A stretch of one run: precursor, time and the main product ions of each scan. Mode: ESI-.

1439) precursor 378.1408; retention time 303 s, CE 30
61.988 (999)
174.957 (408)
197.987 (83)
338.785 (67)
164.806 (62)
60.924 (61)

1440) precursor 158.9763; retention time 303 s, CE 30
115.922 (999)
97.067 (278)
130.985 (121)
57.034 (114)
101.025 (79)
115.077 (57)
116.922 (40)
102.990 (31)
116.929 (27)
59.014 (16)
132.924 (12)
113.062 (11)
141.057 (10)

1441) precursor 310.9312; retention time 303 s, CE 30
174.957 (999)
68.936 (141)
68.938 (126)
146.962 (116)
61.988 (49)
87.009 (43)
293.211 (37)
94.996 (31)
143.073 (27)
291.006 (25)
271.000 (25)
108.000 (25)
75.097 (25)
162.022 (23)

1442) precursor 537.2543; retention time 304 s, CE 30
68.933 (999)
61.988 (729)
68.935 (556)
87.009 (240)
255.233 (193)
224.163 (162)
525.335 (139)
73.081 (137)
108.125 (130)

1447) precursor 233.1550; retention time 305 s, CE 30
233.155 (999)
96.971 (28)
83.051 (17)
164.958 (9)
116.922 (7)
186.947 (7)
115.922 (7)
164.928 (6)
100.927 (6)

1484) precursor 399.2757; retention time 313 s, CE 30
112.986 (999)
61.988 (524)
87.009 (358)
92.930 (276)
133.824 (274)
109.998 (270)
83.883 (256)
137.155 (253)
65.963 (250)
101.057 (247)

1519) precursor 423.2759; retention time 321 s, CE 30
61.988 (999)
298.993 (299)
112.987 (197)
381.103 (165)
408.479 (162)
234.112 (151)
273.851 (148)
124.105 (148)
260.963 (147)

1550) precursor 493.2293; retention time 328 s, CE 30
61.988 (999)
87.009 (265)
168.044 (154)
78.959 (146)
97.067 (142)
82.026 (127)
145.052 (126)
185.882 (112)
72.042 (100)

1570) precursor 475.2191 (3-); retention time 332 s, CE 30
112.987 (999)
1147.084 (281)
1003.624 (280)
143.073 (270)
651.542 (265)
1119.977 (263)
954.981 (258)
475.217 (255)
142.190 (245)
410.424 (229)
664.539 (225)
1024.052 (225)
98.371 (223)
172.683 (221)

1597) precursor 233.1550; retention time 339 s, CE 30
233.155 (999)
96.971 (24)
83.051 (19)
164.958 (6)
186.947 (6)

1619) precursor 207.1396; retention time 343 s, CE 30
207.140 (999)
162.984 (406)
163.005 (100)
118.994 (93)
187.000 (43)
103.921 (40)
61.988 (34)
160.948 (32)
139.002 (32)
166.993 (17)
87.926 (12)
87.009 (12)
123.947 (9)
120.992 (8)

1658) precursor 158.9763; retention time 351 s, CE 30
115.922 (999)
97.067 (219)
130.985 (98)
57.034 (78)
101.025 (64)
115.077 (46)
116.922 (41)
116.929 (30)
102.990 (20)
158.976 (15)
59.014 (14)

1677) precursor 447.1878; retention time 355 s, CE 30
87.009 (999)
112.987 (963)
113.062 (770)
61.988 (745)
115.922 (699)
97.067 (624)
174.956 (480)
127.041 (446)
302.989 (422)
151.069 (402)
79.104 (379)
57.034 (375)

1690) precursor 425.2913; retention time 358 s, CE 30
69.103 (999)
61.988 (490)
112.986 (143)
305.219 (127)
165.122 (113)

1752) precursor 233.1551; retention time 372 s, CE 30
233.155 (999)
96.971 (25)
83.051 (15)
164.958 (8)

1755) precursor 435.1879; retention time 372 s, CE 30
61.988 (999)
69.100 (955)
69.102 (353)
87.009 (234)
196.038 (136)
123.062 (118)
210.263 (116)
381.675 (112)
111.117 (106)
422.388 (106)
229.272 (105)

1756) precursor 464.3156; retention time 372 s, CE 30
464.315 (999)
61.988 (257)
140.013 (231)
403.262 (150)
78.959 (108)
87.009 (18)
421.275 (13)
112.987 (10)
206.776 (9)
99.047 (9)
55.964 (9)
183.080 (9)
57.034 (8)
184.032 (8)

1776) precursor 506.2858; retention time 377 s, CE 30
438.300 (999)
61.988 (329)
68.999 (307)
377.247 (67)
140.013 (56)
506.290 (54)
115.922 (32)
435.339 (30)
360.706 (29)
283.290 (28)
373.040 (27)
51.951 (26)
297.033 (26)
59.981 (25)

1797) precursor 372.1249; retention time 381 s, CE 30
115.922 (999)
69.030 (473)
99.927 (462)
116.930 (341)
327.127 (290)
69.032 (247)
144.924 (129)
248.996 (122)
87.009 (111)
61.988 (90)
112.987 (74)
228.989 (66)
238.870 (61)
206.004 (59)

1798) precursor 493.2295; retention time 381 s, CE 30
61.988 (999)
69.027 (712)
69.029 (329)
99.046 (163)
87.009 (133)
318.099 (131)
170.172 (118)
467.188 (118)
206.186 (117)
248.292 (113)
194.124 (109)
372.071 (105)
138.937 (95)
202.154 (95)

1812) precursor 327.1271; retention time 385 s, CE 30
116.930 (999)
327.127 (613)
99.927 (515)
115.922 (366)
315.127 (95)
146.940 (84)
87.010 (76)
242.987 (72)
174.957 (72)
191.947 (53)
117.930 (48)
59.014 (43)
61.988 (41)
117.937 (40)

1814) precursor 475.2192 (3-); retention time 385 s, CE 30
112.986 (999)
99.046 (932)
113.062 (839)
1024.447 (785)
920.167 (767)
1142.053 (701)
509.362 (690)
254.926 (690)
1422.263 (675)
429.215 (672)
145.051 (637)
719.546 (635)
152.733 (620)
127.144 (619)

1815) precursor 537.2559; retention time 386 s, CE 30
477.347 (999)
61.988 (767)
168.044 (262)
285.691 (168)
112.987 (168)
258.238 (165)
241.009 (155)
278.071 (153)
232.153 (153)
97.067 (150)
346.343 (143)

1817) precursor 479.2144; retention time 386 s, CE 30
68.995 (999)
61.988 (978)
96.961 (152)
97.067 (125)
264.244 (99)
361.654 (97)
311.839 (91)
113.062 (89)
407.107 (89)
329.885 (89)

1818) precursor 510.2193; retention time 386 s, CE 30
61.988 (999)
68.992 (288)
196.168 (28)
481.954 (27)
183.817 (26)
82.954 (25)
142.046 (24)
190.998 (22)
118.039 (22)
157.841 (22)
186.090 (21)

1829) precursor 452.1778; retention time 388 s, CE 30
61.988 (999)
112.987 (150)
350.335 (34)
190.868 (31)
124.075 (29)
248.944 (28)
74.891 (28)
148.812 (27)
86.003 (26)
144.006 (25)

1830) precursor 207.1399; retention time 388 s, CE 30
207.140 (999)
162.984 (461)
118.994 (111)
163.005 (74)
103.921 (68)
61.988 (56)
186.999 (45)
123.947 (42)
166.994 (35)
139.002 (29)
159.861 (16)
163.077 (13)
87.926 (13)
160.941 (12)

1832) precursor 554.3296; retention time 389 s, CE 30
327.127 (999)
61.988 (538)
116.930 (456)
115.922 (144)
99.927 (134)
315.128 (56)
359.118 (52)
476.944 (47)
59.007 (41)
386.189 (36)
490.896 (35)
167.149 (35)
103.952 (32)
119.874 (32)

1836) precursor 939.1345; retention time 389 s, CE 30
227.841 (999)
307.270 (689)
535.791 (679)
597.036 (678)
138.102 (611)
464.508 (605)
128.050 (583)

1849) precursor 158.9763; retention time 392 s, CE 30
115.922 (999)
97.067 (102)
130.985 (47)
116.922 (42)
57.034 (40)
101.025 (29)
116.929 (27)
115.078 (23)
158.976 (15)
132.924 (11)
102.990 (10)

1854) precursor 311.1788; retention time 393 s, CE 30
311.179 (999)
174.957 (580)
61.988 (161)
146.962 (91)
293.213 (38)
87.009 (35)
59.014 (20)
149.098 (16)
112.987 (16)
242.949 (15)
97.067 (14)
99.046 (14)
267.234 (13)
218.987 (12)

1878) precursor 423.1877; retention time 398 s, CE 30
61.988 (999)
57.034 (108)
298.992 (106)
278.987 (85)
135.083 (54)
97.067 (53)
205.161 (53)
71.014 (49)
354.013 (46)

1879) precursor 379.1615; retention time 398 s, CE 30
174.957 (999)
61.988 (694)
68.952 (306)
68.950 (96)
197.987 (83)
87.010 (68)
80.965 (63)
198.995 (58)
311.178 (56)
113.062 (46)
97.067 (45)
297.363 (44)
254.248 (44)
146.184 (42)

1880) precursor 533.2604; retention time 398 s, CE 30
68.949 (999)
61.988 (466)
112.987 (129)
232.989 (101)
154.941 (86)
204.061 (85)
347.218 (84)
239.240 (81)

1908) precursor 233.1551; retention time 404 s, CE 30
233.155 (999)
96.971 (27)
83.051 (13)
164.928 (10)
164.958 (8)
116.922 (7)
100.927 (6)

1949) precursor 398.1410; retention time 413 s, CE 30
115.922 (999)
61.988 (645)
99.927 (349)
87.009 (233)
221.256 (177)
56.081 (163)
95.096 (146)
365.746 (143)
119.881 (142)

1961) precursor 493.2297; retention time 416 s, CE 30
61.988 (999)
87.009 (510)
115.921 (341)
259.120 (332)
174.926 (271)
257.811 (262)
469.935 (256)
156.870 (254)

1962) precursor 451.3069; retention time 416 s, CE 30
61.988 (999)
451.304 (105)
196.038 (72)
267.005 (64)
307.018 (57)
321.235 (51)
379.977 (50)
234.194 (46)
51.009 (43)
65.912 (43)
135.011 (41)

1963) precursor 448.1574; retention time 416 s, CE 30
61.988 (999)
115.922 (350)
99.927 (209)
144.924 (111)
394.135 (109)
308.839 (104)
145.875 (103)
382.339 (102)
87.010 (99)
255.766 (96)
61.935 (88)
89.908 (85)
222.983 (84)

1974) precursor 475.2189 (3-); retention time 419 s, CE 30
112.987 (999)
143.047 (393)
1171.272 (274)
115.922 (267)
1061.299 (266)
294.158 (262)
198.840 (246)
210.865 (232)
142.924 (231)
176.510 (231)
117.499 (216)
400.324 (214)
253.809 (202)
292.987 (199)

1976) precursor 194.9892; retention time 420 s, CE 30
130.994 (999)
92.930 (86)
126.980 (11)
194.990 (11)
151.077 (11)
96.971 (11)

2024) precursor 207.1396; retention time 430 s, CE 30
207.140 (999)
162.984 (409)
118.994 (112)
163.005 (90)
139.002 (40)
61.988 (37)
103.921 (37)
160.948 (33)
166.993 (18)
187.000 (18)
163.987 (15)
142.993 (13)
123.948 (11)
92.997 (10)

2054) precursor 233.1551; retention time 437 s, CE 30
233.155 (999)
96.971 (29)
83.051 (14)
164.958 (7)

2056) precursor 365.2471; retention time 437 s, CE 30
61.988 (999)
99.128 (131)
87.009 (123)
317.918 (120)
357.319 (119)
130.986 (118)
268.197 (116)
234.956 (108)
246.174 (105)
54.922 (100)
55.998 (94)

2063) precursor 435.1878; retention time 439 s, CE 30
61.988 (999)
87.009 (497)
112.987 (181)
77.884 (142)
51.068 (142)
257.279 (140)
350.205 (138)
53.067 (137)
349.290 (137)
75.050 (136)
366.774 (136)
64.885 (130)
78.013 (127)
94.925 (119)

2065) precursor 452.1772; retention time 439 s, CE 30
61.988 (999)
140.013 (184)
112.987 (55)
427.334 (52)
81.977 (52)
126.959 (52)
348.780 (51)
54.908 (48)
287.354 (47)
234.026 (45)
159.855 (44)
293.752 (44)
277.961 (44)
188.864 (43)

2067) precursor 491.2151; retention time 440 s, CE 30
61.988 (999)
105.876 (571)
57.034 (541)
272.891 (489)
59.014 (450)
217.234 (427)
224.205 (418)
70.090 (380)

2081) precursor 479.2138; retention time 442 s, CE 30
69.000 (999)
61.988 (903)
69.002 (268)
283.264 (221)
479.219 (135)
87.009 (128)
179.789 (120)
444.123 (113)
56.964 (102)
223.899 (97)
459.001 (96)

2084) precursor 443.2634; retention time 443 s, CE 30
112.987 (999)
61.988 (704)
68.996 (204)
87.009 (176)
113.025 (147)
247.273 (134)
91.092 (130)
440.035 (127)
205.977 (125)
324.975 (123)
282.240 (121)
352.048 (119)
211.017 (116)
217.887 (109)

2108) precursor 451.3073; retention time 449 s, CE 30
61.988 (999)
451.305 (87)
87.009 (78)
307.017 (64)
285.260 (54)
303.868 (51)
71.072 (51)
97.067 (48)
114.904 (44)
119.951 (44)
291.905 (43)
119.157 (43)

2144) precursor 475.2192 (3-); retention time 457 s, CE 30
112.987 (999)
1323.795 (345)
794.585 (282)
354.431 (249)
1194.429 (245)
1154.130 (243)
282.280 (236)
99.046 (236)
904.955 (235)
213.198 (232)
384.044 (231)
682.122 (228)
168.291 (225)
113.133 (224)

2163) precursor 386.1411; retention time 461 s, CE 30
68.897 (999)
115.922 (453)
99.927 (426)
116.930 (379)
341.143 (207)
68.899 (158)
87.009 (116)
117.101 (106)
61.988 (94)
220.854 (87)
143.072 (86)
161.894 (86)
93.013 (83)

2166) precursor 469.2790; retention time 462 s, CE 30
112.987 (999)
61.988 (857)
68.996 (160)
325.009 (129)
305.003 (126)
286.808 (100)
335.330 (100)
212.847 (95)
159.989 (94)
182.106 (93)
155.986 (93)
219.212 (92)
429.935 (92)
465.717 (90)

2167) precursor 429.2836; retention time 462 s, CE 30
69.020 (999)
112.987 (582)
69.022 (463)
99.010 (182)
87.009 (159)
189.120 (146)
123.005 (125)

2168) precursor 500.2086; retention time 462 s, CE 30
61.988 (999)
69.019 (703)
69.017 (617)
190.966 (600)
383.189 (278)
115.922 (211)
271.724 (144)
93.938 (116)

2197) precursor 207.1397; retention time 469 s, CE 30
207.140 (999)
162.984 (392)
118.994 (65)
163.005 (60)
103.921 (41)
61.988 (37)
166.994 (31)
160.949 (28)
87.926 (27)
142.993 (15)
92.996 (13)
187.000 (12)
139.002 (12)
146.988 (12)

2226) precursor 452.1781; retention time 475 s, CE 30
61.988 (999)
112.987 (30)
323.142 (22)
140.013 (21)
251.199 (19)
232.909 (19)
329.774 (18)
314.092 (18)
387.764 (18)
142.185 (17)
206.009 (16)
74.027 (16)
223.181 (15)

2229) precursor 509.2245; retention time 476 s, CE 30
284.268 (999)
283.264 (889)
69.001 (620)
61.988 (529)
68.998 (138)
57.034 (85)
249.195 (75)
184.213 (71)
278.203 (71)
78.096 (67)
118.909 (64)

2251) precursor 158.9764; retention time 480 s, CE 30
115.922 (999)
97.067 (142)
57.034 (57)
130.985 (48)
116.922 (43)
101.025 (42)
115.078 (27)
116.930 (26)
158.976 (15)
102.990 (13)
132.924 (10)

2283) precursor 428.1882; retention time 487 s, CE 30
69.068 (999)
115.922 (959)
99.927 (209)
61.988 (162)
112.987 (144)
197.948 (125)
183.886 (115)
255.233 (109)
113.000 (104)
57.968 (97)
147.022 (97)
165.901 (93)
83.896 (93)

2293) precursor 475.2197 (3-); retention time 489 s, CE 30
941.139 (999)
1121.463 (967)
1162.718 (954)
562.798 (920)
162.946 (906)
179.625 (879)
378.850 (872)
881.221 (863)
117.929 (859)
1121.302 (859)
323.098 (847)
327.819 (818)
683.920 (811)
310.787 (799)

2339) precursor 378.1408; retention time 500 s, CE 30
61.988 (999)
174.957 (515)
300.353 (62)
214.220 (61)
307.007 (54)
105.137 (51)

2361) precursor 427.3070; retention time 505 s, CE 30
383.296 (999)
61.988 (112)
112.987 (91)
283.000 (69)
303.318 (65)
321.208 (63)
305.833 (58)
184.951 (54)
87.010 (53)
261.295 (53)
243.773 (49)
143.989 (49)

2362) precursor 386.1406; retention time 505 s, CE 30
112.987 (999)
99.927 (938)
115.922 (517)
61.988 (469)
59.014 (320)
341.144 (273)
266.989 (240)
332.066 (232)
68.996 (226)
50.056 (205)
55.999 (191)

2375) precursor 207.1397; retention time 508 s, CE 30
207.140 (999)
162.984 (390)
118.994 (76)
163.005 (67)
61.988 (60)
103.921 (56)
68.981 (46)
68.979 (32)
187.000 (32)
87.926 (27)
163.930 (16)
166.993 (16)
92.997 (15)
123.948 (14)

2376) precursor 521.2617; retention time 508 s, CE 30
68.976 (999)
61.988 (799)
112.987 (231)
68.979 (197)
467.298 (127)
310.902 (111)
126.054 (107)
208.062 (105)
366.764 (105)
64.045 (103)
88.973 (99)
65.051 (96)
99.087 (91)
57.026 (91)

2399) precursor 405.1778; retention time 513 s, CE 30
61.988 (999)
260.996 (208)
57.034 (203)
73.986 (179)
200.967 (170)
208.960 (163)
99.046 (156)
112.987 (154)
62.884 (153)
289.931 (141)
52.896 (138)
300.089 (135)
125.149 (133)
56.946 (132)

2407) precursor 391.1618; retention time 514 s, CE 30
283.264 (999)
61.988 (287)
87.009 (228)
70.081 (140)
266.986 (98)
345.156 (89)
112.987 (75)
70.083 (61)
95.051 (53)
286.995 (50)
57.034 (49)
113.062 (49)
309.123 (47)
217.131 (46)

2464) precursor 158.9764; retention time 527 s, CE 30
115.922 (999)
97.067 (256)
130.985 (108)
57.034 (101)
101.025 (72)
115.078 (50)
116.922 (45)
102.990 (25)
116.929 (23)
59.014 (15)
113.062 (13)
132.924 (11)

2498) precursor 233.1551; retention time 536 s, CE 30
233.155 (999)
96.971 (24)
83.051 (22)
68.925 (17)
116.922 (11)
164.958 (7)
100.927 (7)
186.947 (7)
115.922 (7)

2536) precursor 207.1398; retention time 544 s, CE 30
207.140 (999)
162.984 (534)
118.994 (128)
61.988 (101)
163.005 (87)
103.921 (69)
187.000 (38)
123.947 (31)
87.926 (30)
163.930 (26)
166.993 (17)
139.002 (13)
160.948 (12)
91.031 (9)

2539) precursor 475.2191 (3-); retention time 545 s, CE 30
112.986 (999)
809.077 (955)
1416.019 (888)
284.442 (875)
1125.767 (843)
967.811 (843)
155.183 (829)
272.193 (819)
357.527 (810)
312.160 (806)
181.786 (789)
808.874 (787)
331.133 (785)
128.295 (781)

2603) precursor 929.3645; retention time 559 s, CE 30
78.959 (999)
901.366 (459)
571.168 (197)
749.949 (164)
555.039 (149)
706.751 (145)
269.932 (143)
409.157 (138)
377.390 (133)
737.040 (130)
115.922 (127)
323.133 (122)
747.853 (122)
515.405 (121)

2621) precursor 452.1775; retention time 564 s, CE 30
61.988 (999)
112.987 (70)
97.020 (39)
396.953 (37)
236.954 (35)
199.928 (31)
117.915 (30)

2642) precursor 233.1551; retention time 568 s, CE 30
233.155 (999)
96.971 (22)
83.051 (17)
116.922 (11)
100.927 (9)
164.958 (8)
186.947 (7)
115.922 (6)

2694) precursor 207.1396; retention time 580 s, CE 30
207.140 (999)
162.984 (504)
118.994 (115)
163.005 (71)
68.921 (47)
68.923 (45)
61.988 (44)
103.921 (41)
187.000 (35)
166.993 (28)
87.926 (16)
139.002 (16)
160.948 (13)
163.077 (10)

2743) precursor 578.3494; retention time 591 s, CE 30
61.988 (999)
68.913 (573)
217.036 (82)
225.282 (64)
163.193 (61)
76.924 (54)
81.904 (54)
163.797 (50)
165.799 (49)

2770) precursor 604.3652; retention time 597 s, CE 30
61.988 (999)
57.983 (23)
200.773 (22)
159.028 (21)
124.069 (21)
75.094 (21)

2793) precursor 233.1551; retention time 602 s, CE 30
233.155 (999)
116.922 (21)
83.051 (17)
96.971 (17)
100.927 (16)
69.087 (11)
115.922 (9)
164.958 (7)
69.089 (6)
117.929 (6)

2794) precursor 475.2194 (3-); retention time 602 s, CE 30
112.987 (999)
115.922 (321)
523.255 (238)
475.220 (226)
529.845 (215)
1193.471 (214)
114.793 (211)
190.930 (211)
654.451 (210)
709.777 (208)
537.916 (208)
133.510 (202)
471.232 (201)
386.788 (190)

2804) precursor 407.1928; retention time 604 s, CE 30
61.988 (999)
87.009 (104)
99.046 (99)
112.987 (86)
164.008 (67)
95.051 (64)
76.110 (56)
113.062 (49)

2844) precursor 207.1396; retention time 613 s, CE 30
207.140 (999)
162.984 (404)
118.994 (121)
163.005 (83)
61.988 (41)
103.921 (40)
187.000 (38)
166.993 (31)
139.002 (30)
123.948 (24)
87.926 (14)
163.988 (12)
142.993 (9)
92.997 (8)

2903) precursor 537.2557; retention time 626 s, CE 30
68.950 (999)
61.988 (160)
259.763 (119)
88.917 (108)
139.171 (106)
254.161 (104)
83.013 (100)
412.331 (95)

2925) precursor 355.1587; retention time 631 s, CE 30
116.930 (999)
355.159 (855)
99.927 (475)
115.922 (346)
231.005 (88)
343.158 (87)
210.999 (76)
61.988 (56)
87.009 (32)
112.987 (22)
99.046 (22)
117.937 (22)
57.034 (22)
251.012 (20)

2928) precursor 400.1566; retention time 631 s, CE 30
115.922 (999)
69.075 (729)
112.987 (467)
99.927 (460)
355.158 (460)
61.988 (450)
116.930 (346)
255.233 (114)
343.158 (86)
87.009 (80)
104.043 (77)
94.007 (76)
216.875 (76)
144.924 (74)

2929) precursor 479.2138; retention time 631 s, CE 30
61.988 (999)
69.072 (370)
69.074 (161)
99.046 (87)
438.936 (61)
351.668 (57)
301.744 (56)
276.017 (56)
206.969 (56)
373.215 (56)
90.039 (55)
55.961 (53)

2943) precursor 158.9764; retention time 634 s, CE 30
115.922 (999)
97.067 (241)
130.985 (135)
57.034 (84)
101.025 (67)
115.078 (66)
97.031 (58)
116.922 (39)
116.929 (28)
102.990 (27)
59.014 (17)
113.062 (15)
158.976 (14)
68.996 (13)

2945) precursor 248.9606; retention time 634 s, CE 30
112.987 (999)
99.927 (70)
61.988 (66)
180.923 (42)
115.922 (42)
158.940 (27)
116.930 (24)
180.914 (20)
145.011 (19)

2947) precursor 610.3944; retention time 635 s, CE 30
61.988 (999)
355.158 (480)
116.930 (133)
61.050 (105)
282.834 (98)
502.033 (95)
231.281 (89)
384.345 (87)
212.118 (84)

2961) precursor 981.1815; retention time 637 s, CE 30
69.904 (999)
69.899 (226)
363.240 (225)
794.473 (219)
332.395 (185)
93.003 (179)
296.017 (179)
269.136 (173)
117.865 (170)

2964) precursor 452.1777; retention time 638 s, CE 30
61.988 (999)
112.987 (134)
69.090 (72)
385.192 (39)
87.009 (14)
174.957 (10)

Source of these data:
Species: Homo sapiens
Mass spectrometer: Thermo Q Exactive Orbitrap
Material: pancreatic cancer cells
Strain: MiaPaCa-2
Extract: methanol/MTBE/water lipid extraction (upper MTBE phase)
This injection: chromatography: Reversed phase; Cadenza CD-C18 HPLC column (3.0 μm) 2.0 mm i.d. x 150 mm length (Imtakt, CD025)
Project: The effects of cystine limitation stress adaptation (CLSA) to lipidomics changes in pancreatic cancer cells
Repository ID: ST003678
